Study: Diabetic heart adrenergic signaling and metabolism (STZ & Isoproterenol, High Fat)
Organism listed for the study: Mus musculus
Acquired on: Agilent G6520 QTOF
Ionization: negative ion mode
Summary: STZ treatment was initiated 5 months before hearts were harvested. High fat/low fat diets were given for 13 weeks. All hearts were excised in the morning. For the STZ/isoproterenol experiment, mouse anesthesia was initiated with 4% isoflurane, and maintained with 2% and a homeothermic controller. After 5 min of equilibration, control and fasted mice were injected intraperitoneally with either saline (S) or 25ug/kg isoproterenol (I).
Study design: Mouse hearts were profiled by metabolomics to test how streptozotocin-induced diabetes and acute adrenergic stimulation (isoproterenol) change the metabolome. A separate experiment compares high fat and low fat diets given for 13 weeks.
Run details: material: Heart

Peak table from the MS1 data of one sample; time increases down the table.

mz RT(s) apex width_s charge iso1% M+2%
134.048 1471 7.7e2 12 - - -
442.866 1472 8.7e2 12 - - -
594.781 1472 8.4e2 12 - - -
846.069 1472 7.2e2 13 - - -
519.997 1472 7.1e2 13 - - -
832.082 1473 1.2e3 12 1 34 -
273.885 1473 1.2e3 38 - - -
265.009 1473 9.9e2 9 - - -
275.110 1473 8.4e2 6 - - -
852.081 1474 1.2e3 16 - - -
116.930 1474 8.4e2 14 - - -
473.845 1474 7.3e2 61 - - -
456.833 1475 1.6e3 37 1 39 39
938.993 1475 8.2e2 70 - - -
1005.013 1475 7.1e2 93 - - -
350.862 1476 1.6e3 167 - - -
433.540 1476 1.1e3 14 - - -
514.948 1476 1.0e3 29 - - -
233.046 1477 1.5e3 30 - - -
691.977 1477 8.4e2 210 - - -
463.271 1477 7.4e2 25 - - -
176.926 1478 1.0e3 14 - - -
475.844 1478 1.0e3 125 - - -
500.840 1479 1.0e3 115 - - -
174.060 1480 1.1e3 31 - - -
380.906 1480 1.0e3 7 - - -
120.039 1480 7.6e2 14 - - -
390.257 1480 7.0e2 10 - - -
268.902 1483 1.1e3 80 - - -
247.047 1483 1.1e3 25 - - -
439.877 1483 9.9e2 80 - - -
408.286 1483 7.5e2 26 - - -
176.983 1484 8.0e2 5 - - -
264.008 1484 7.1e2 7 - - -
230.920 1485 1.5e3 19 - - -
138.938 1485 1.0e3 13 - - -
177.037 1485 8.8e2 24 - - -
293.894 1486 1.5e3 8 - - -
276.930 1486 1.0e3 14 - - -
235.926 1486 6.8e2 22 - - -
316.883 1487 8.0e2 6 - - -
294.894 1488 1.3e3 8 - - -
176.922 1488 1.0e3 20 - - -
254.909 1488 7.2e2 17 - - -
253.020 1489 7.4e2 28 - - -
192.070 1489 7.0e2 18 - - -
208.073 1491 7.5e2 16 - - -
254.905 1491 7.4e2 17 - - -
197.960 1492 7.4e2 21 - - -
255.233 1493 7.8e2 41 - - -
316.892 1494 6.9e2 4 - - -
276.933 1495 1.3e3 80 - - -
270.894 1495 8.7e2 9 - - -
176.983 1495 7.1e2 8 - - -
390.258 1496 7.0e2 5 - - -
423.276 1497 8.5e2 44 - - -
254.960 1498 9.1e2 26 - - -
270.900 1500 8.0e2 9 - - -
134.897 1501 8.4e2 14 - - -
290.903 1502 1.1e3 37 - - -
191.020 1504 7.2e2 14 - - -
456.833 1505 1.3e3 77 - - -
176.979 1505 7.2e2 6 - - -
254.963 1506 7.4e2 13 - - -
1010.005 1506 7.2e2 112 - - -
395.871 1507 1.3e3 5 - - -
138.940 1507 9.4e2 27 - - -
173.077 1508 8.4e2 150 - - -
967.004 1508 7.0e2 101 - - -
434.299 1510 7.3e2 9 - - -
177.041 1511 8.2e2 29 - - -
766.073 1512 1.3e3 14 1 35 -
514.948 1512 7.8e2 34 - - -
316.889 1513 1.0e3 13 - - -
275.108 1514 1.0e3 32 - - -
253.019 1514 8.6e2 30 - - -
318.887 1515 1.3e3 176 - - -
208.071 1515 8.6e2 29 - - -
289.911 1516 1.2e3 19 - - -
176.926 1516 1.1e3 20 - - -
390.254 1516 7.3e2 10 - - -
489.278 1519 9.4e2 52 - - -
435.280 1520 7.0e2 50 - - -
134.897 1520 8.5e2 7 - - -
325.020 1520 7.6e2 49 - - -
254.964 1520 7.4e2 8 - - -
332.916 1520 7.3e2 25 - - -
197.959 1521 8.7e2 16 - - -
138.941 1521 8.3e2 17 - - -
134.973 1521 6.9e2 8 - - -
289.911 1523 1.1e3 43 - - -
441.874 1523 7.8e2 63 - - -
290.906 1524 1.1e3 40 - - -
463.270 1525 7.3e2 47 - - -
434.300 1525 7.2e2 17 - - -
94.982 1525 6.9e2 20 - - -
216.918 1526 8.9e2 86 - - -
176.924 1527 9.3e2 19 - - -
390.256 1527 7.4e2 27 - - -
264.008 1528 1.0e3 33 - - -
176.982 1528 8.7e2 23 - - -
518.846 1529 1.0e3 13 - - -
235.923 1530 8.8e2 73 - - -
332.913 1530 7.4e2 15 - - -
380.905 1531 1.5e3 188 1 23 -
294.890 1531 1.5e3 41 - - -
503.276 1531 8.5e2 46 - - -
938.993 1532 9.4e2 67 - - -
192.069 1533 8.0e2 22 - - -
138.940 1535 1.1e3 51 - - -
197.959 1535 7.9e2 9 - - -
254.960 1537 9.4e2 50 - - -
215.914 1537 8.4e2 59 - - -
350.861 1538 1.2e3 59 - - -
230.917 1539 1.6e3 225 - - -
358.880 1539 1.2e3 34 - - -
365.891 1539 9.0e2 85 - - -
270.896 1539 7.5e2 13 - - -
423.278 1539 7.0e2 18 - - -
253.020 1539 6.9e2 5 - - -
447.276 1541 8.8e2 32 - - -
316.889 1541 8.3e2 21 - - -
442.869 1542 1.0e3 97 - - -
275.106 1542 1.0e3 43 - - -
275.109 1543 9.1e2 8 - - -
435.284 1544 6.8e2 16 - - -
434.295 1546 7.4e2 19 - - -
254.908 1547 7.7e2 21 - - -
152.941 1548 8.0e2 41 - - -
332.916 1549 1.1e3 46 - - -
318.152 1549 6.8e2 29 - - -
120.038 1549 6.8e2 47 - - -
233.045 1551 1.4e3 23 - - -
176.924 1551 8.8e2 6 - - -
395.870 1552 1.6e3 73 - - -
318.888 1552 1.5e3 58 - - -
358.885 1552 8.0e2 10 - - -
192.071 1552 7.6e2 38 - - -
253.023 1552 7.3e2 8 - - -
489.276 1553 9.9e2 24 - - -
177.037 1553 7.7e2 8 - - -
476.841 1555 7.6e2 44 - - -
176.980 1555 6.9e2 34 - - -
176.927 1556 1.2e3 7 - - -
441.871 1556 7.6e2 13 - - -
578.818 1557 1.0e3 113 - - -
959.976 1557 7.9e2 19 - - -
294.892 1558 1.4e3 18 - - -
276.928 1558 1.1e3 10 - - -
247.047 1560 1.2e3 79 - - -
134.974 1560 7.1e2 28 - - -
412.826 1564 1.3e3 77 - - -
439.877 1564 1.0e3 69 - - -
316.884 1564 9.4e2 36 - - -
177.041 1564 8.1e2 5 - - -
247.044 1565 1.2e3 10 - - -
313.909 1565 1.1e3 95 - - -
192.070 1565 8.8e2 20 - - -
398.865 1567 1.5e3 20 - - -
325.021 1567 9.6e2 14 - - -
233.046 1569 1.4e3 16 - - -
518.851 1569 1.2e3 175 - - -
116.930 1569 9.7e2 26 - - -
358.883 1569 8.0e2 21 - - -
350.862 1570 1.1e3 19 - - -
477.269 1571 7.3e2 55 - - -
176.927 1572 1.1e3 12 - - -
276.933 1572 1.1e3 21 - - -
514.950 1573 8.7e2 45 - - -
253.022 1573 8.4e2 34 - - -
416.274 1573 7.8e2 13 - - -
208.072 1575 1.0e3 23 - - -
294.893 1576 1.3e3 53 - - -
197.958 1576 8.8e2 34 - - -
318.150 1577 1.1e3 26 - - -
275.109 1579 1.3e3 18 - - -
249.039 1579 7.2e2 8 - - -
209.069 1579 7.2e2 23 - - -
273.888 1579 7.2e2 9 - - -
174.061 1580 1.4e3 95 - - -
289.911 1580 1.1e3 30 - - -
459.308 1581 9.2e2 10 - - -
211.935 1581 7.0e2 12 - - -
430.253 1582 9.6e2 17 - - -
418.245 1583 1.3e3 7 - - -
290.906 1583 1.1e3 30 - - -
177.040 1583 8.8e2 22 - - -
316.888 1583 7.6e2 14 - - -
653.360 1583 7.3e2 4 - - -
444.249 1584 1.3e3 10 - - -
531.281 1584 1.1e3 7 - - -
361.190 1585 1.1e3 19 - - -
543.287 1585 1.0e3 8 - - -
236.925 1585 7.2e2 7 - - -
485.254 1585 7.2e2 16 - - -
474.266 1586 1.4e3 11 - - -
490.286 1586 1.2e3 8 - - -
486.255 1587 1.5e3 12 - - -
209.936 1587 1.4e3 131 - - -
505.279 1587 1.3e3 14 - - -
